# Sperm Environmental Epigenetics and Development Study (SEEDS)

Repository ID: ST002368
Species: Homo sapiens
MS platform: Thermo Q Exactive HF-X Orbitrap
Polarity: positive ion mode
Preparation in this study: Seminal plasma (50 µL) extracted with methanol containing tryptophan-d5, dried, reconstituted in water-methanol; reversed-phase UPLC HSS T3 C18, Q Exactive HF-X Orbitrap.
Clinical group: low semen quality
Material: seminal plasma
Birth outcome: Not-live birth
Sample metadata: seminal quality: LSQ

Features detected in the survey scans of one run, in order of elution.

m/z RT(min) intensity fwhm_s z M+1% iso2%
568.198 0.88 1.6e6 5 - - -
487.179 0.90 1.5e7 5 - - -
339.176 0.90 1.2e7 6 - - -
192.033 0.90 7.2e6 5 - - -
266.075 0.90 7.1e6 5 - - -
369.188 0.90 4.4e6 6 3 52 -
233.113 0.90 3.1e6 9 - - -
135.084 0.90 2.7e6 10 - - -
416.178 0.90 2.7e6 6 - - -
269.161 0.90 2.6e6 6 - - -
338.165 0.90 2.6e6 5 - - -
553.278 0.90 2.5e6 6 2 53 -
73.078 0.90 2.4e6 5 - - -
117.765 0.90 1.8e6 5 - - -
294.118 0.90 1.8e6 7 - - -
140.068 0.93 1.3e7 8 - - -
373.683 0.93 1.3e7 5 2 32 -
173.092 0.93 6.7e6 6 - - -
162.076 0.93 6.6e6 6 - - -
235.165 0.93 6.5e6 5 - - -
422.705 0.93 2.9e6 6 - - -
446.188 0.93 2.9e6 5 - - -
331.659 0.93 2.6e6 5 - - -
453.226 0.93 1.5e6 6 - - -
324.651 0.95 2.9e7 6 2 29 -
186.113 0.95 2.3e7 4 1 10 -
315.166 0.95 1.7e7 5 1 16 -
400.133 0.95 1.6e7 5 - - -
648.295 0.95 9.1e6 6 - - -
372.188 0.95 6.5e6 5 - - -
283.128 0.95 5.4e6 5 - - -
252.095 0.95 5.3e6 10 - - -
95.016 0.95 2.7e6 6 - - -
317.153 0.97 1.4e7 5 2 26 -
211.771 0.97 1.2e7 5 3 37 -
152.053 0.97 6.8e6 3 - - -
407.652 0.97 5.5e6 5 - - -
359.120 0.97 4.6e6 6 - - -
154.061 0.97 4.3e6 6 - - -
295.169 0.97 4.1e6 6 - - -
505.189 0.97 3.7e6 5 - - -
217.130 0.97 2.1e6 5 - - -
246.145 0.97 1.8e6 3 - - -
324.171 0.99 2.4e7 5 2 26 -
213.087 0.99 2.0e7 6 1 9 -
195.077 0.99 1.8e7 6 1 10 -
171.076 0.99 1.8e7 6 1 6 -
477.731 0.99 1.5e7 3 - - -
223.782 0.99 1.3e7 5 - - -
212.103 0.99 1.2e7 5 1 9 -
205.121 0.99 7.9e6 5 - - -
186.087 0.99 7.4e6 5 - - -
252.793 0.99 7.3e6 3 - - -
125.071 0.99 6.8e6 6 - - -
335.169 0.99 5.9e6 3 - - -
178.086 0.99 3.1e6 10 - - -
231.111 0.99 2.4e6 5 - - -
102.091 0.99 2.1e6 16 - - -
203.139 1.01 1.4e7 7 - - -
317.821 1.01 1.3e7 3 3 37 -
139.050 1.01 1.3e7 4 - - -
150.969 1.01 8.0e6 6 - - -
163.977 1.01 8.0e6 6 - - -
102.970 1.01 7.8e6 7 - - -
465.736 1.01 7.7e6 4 - - -
132.958 1.01 7.7e6 6 - - -
353.174 1.01 5.1e6 3 - - -
84.960 1.01 4.9e6 7 - - -
120.981 1.01 4.4e6 9 - - -
136.953 1.01 4.3e6 18 - - -
149.961 1.01 4.2e6 4 - - -
311.145 1.01 3.4e6 6 - - -
164.985 1.01 3.2e6 6 - - -
118.943 1.01 3.1e6 18 - - -
335.817 1.01 2.9e6 4 - - -
86.096 1.01 2.4e6 7 - - -
134.997 1.01 2.4e6 6 - - -
159.013 1.01 2.3e6 8 - - -
345.140 1.01 1.9e6 6 - - -
189.124 1.01 1.8e6 5 - - -
273.648 1.03 2.9e7 5 2 25 -
294.622 1.03 1.1e7 4 2 23 -
588.238 1.03 5.8e6 9 - - -
166.086 1.03 4.9e6 3 - - -
273.611 1.03 4.0e6 3 - - -
128.107 1.03 3.8e6 8 - - -
116.986 1.03 3.5e6 6 - - -
104.963 1.03 2.9e6 8 - - -
244.118 1.03 2.3e6 7 - - -
115.050 1.03 1.7e6 4 - - -
245.077 1.03 1.6e6 4 - - -
144.998 1.03 1.6e6 18 - - -
231.098 1.04 2.7e7 6 1 9 -
400.133 1.04 1.6e7 6 1 14 -
140.071 1.04 1.4e7 6 - - -
360.140 1.04 1.3e7 6 1 16 -
259.092 1.04 1.3e7 6 - - -
361.208 1.04 1.2e7 5 - - -
94.536 1.04 1.2e7 6 - - -
755.295 1.04 1.1e7 5 1 34 -
395.167 1.04 8.3e6 6 - - -
134.118 1.04 7.7e6 9 - - -
389.130 1.04 7.1e6 4 1 40 -
228.087 1.04 7.0e6 8 - - -
94.537 1.04 6.9e6 6 - - -
113.035 1.04 5.5e6 5 - - -
112.076 1.04 5.2e6 6 - - -
241.082 1.04 3.5e6 6 - - -
465.230 1.04 3.3e6 6 - - -
470.242 1.04 2.9e6 3 - - -
215.139 1.04 1.7e6 9 - - -
94.787 1.04 1.7e6 7 - - -
190.964 1.06 2.5e7 4 - - -
394.953 1.06 2.5e7 3 2 36 -
596.619 1.06 2.2e7 3 3 86 -
526.269 1.06 2.0e7 4 3 78 -
112.051 1.06 2.0e7 4 - - -
395.204 1.06 1.9e7 3 - - -
174.991 1.06 1.8e7 4 - - -
357.160 1.06 1.1e7 4 3 42 -
288.653 1.06 8.9e6 4 - - -
193.002 1.06 7.1e6 4 - - -
379.148 1.06 6.6e6 6 - - -
185.092 1.06 6.6e6 6 - - -
411.874 1.06 6.4e6 4 - - -
270.140 1.06 5.1e6 3 - - -
265.023 1.06 4.4e6 4 - - -
145.134 1.06 3.4e6 3 - - -
735.327 1.06 3.2e6 4 - - -
124.076 1.06 2.8e6 4 - - -
286.151 1.06 2.6e6 5 - - -
535.237 1.06 2.6e6 4 - - -
119.018 1.06 2.3e6 6 - - -
90.948 1.06 2.3e6 11 - - -
175.542 1.06 2.0e6 4 - - -
205.987 1.06 2.0e6 7 - - -
142.086 1.06 1.6e6 9 - - -
159.077 1.06 1.6e6 4 - - -
110.071 1.08 9.5e6 5 - - -
113.021 1.08 9.1e6 5 - - -
248.160 1.08 3.9e6 11 - - -
309.640 1.08 3.0e6 5 - - -
300.121 1.08 2.8e6 4 - - -
275.160 1.08 2.7e6 4 - - -
467.188 1.08 1.6e6 8 - - -
151.062 1.10 1.5e7 4 - - -
98.984 1.10 1.4e7 11 - - -
104.053 1.10 1.3e7 4 - - -
152.054 1.10 1.2e7 4 - - -
262.140 1.10 1.1e7 6 - - -
131.034 1.10 1.0e7 8 - - -
161.010 1.10 8.8e6 7 - - -
352.063 1.10 2.5e6 4 - - -
447.199 1.11 1.9e7 3 - - -
247.140 1.11 7.2e6 4 - - -
373.182 1.11 5.8e6 5 - - -
217.082 1.11 4.0e6 7 - - -
490.215 1.11 3.1e6 4 - - -
185.067 1.11 2.8e6 7 - - -
250.038 1.11 2.1e6 3 - - -
315.466 1.11 1.9e6 9 - - -
203.066 1.11 1.8e6 14 - - -
171.029 1.13 3.3e7 4 1 7 -
437.973 1.13 3.0e7 11 - - -
143.034 1.13 2.2e7 4 1 9 -
393.983 1.13 1.6e7 11 1 9 -
230.990 1.13 1.3e7 11 1 7 -
126.055 1.13 1.1e7 21 - - -
189.039 1.13 1.1e7 4 - - -
125.023 1.13 8.9e6 4 - - -
199.083 1.13 8.8e6 6 - - -
291.011 1.13 8.3e6 4 - - -
101.023 1.13 6.9e6 4 - - -
253.067 1.13 6.5e6 4 - - -
105.018 1.13 5.7e6 4 - - -
207.050 1.13 5.7e6 4 - - -
119.034 1.13 5.6e6 4 - - -
296.650 1.13 5.3e6 6 - - -
149.033 1.13 4.6e6 4 - - -
446.152 1.13 4.2e6 4 - - -
115.003 1.13 4.0e6 4 - - -
404.035 1.13 3.6e6 4 - - -
398.178 1.13 3.4e6 6 - - -
278.640 1.13 3.3e6 4 - - -
310.113 1.13 3.1e6 11 - - -
378.185 1.13 2.6e6 5 - - -
75.044 1.13 2.5e6 12 - - -
265.614 1.13 2.3e6 4 - - -
435.977 1.13 2.2e6 11 - - -
153.018 1.13 2.1e6 3 - - -
287.609 1.13 1.5e6 14 - - -
482.224 1.15 1.3e7 5 3 77 -
361.919 1.15 1.2e7 3 - - -
574.211 1.15 9.4e6 4 1 22 -
362.170 1.15 8.9e6 3 - - -
228.116 1.15 8.6e6 6 2 20 -
181.072 1.15 5.9e6 8 - - -
163.060 1.15 2.2e6 27 - - -
215.026 1.15 1.9e6 10 - - -
232.118 1.17 2.2e7 6 1 12 -
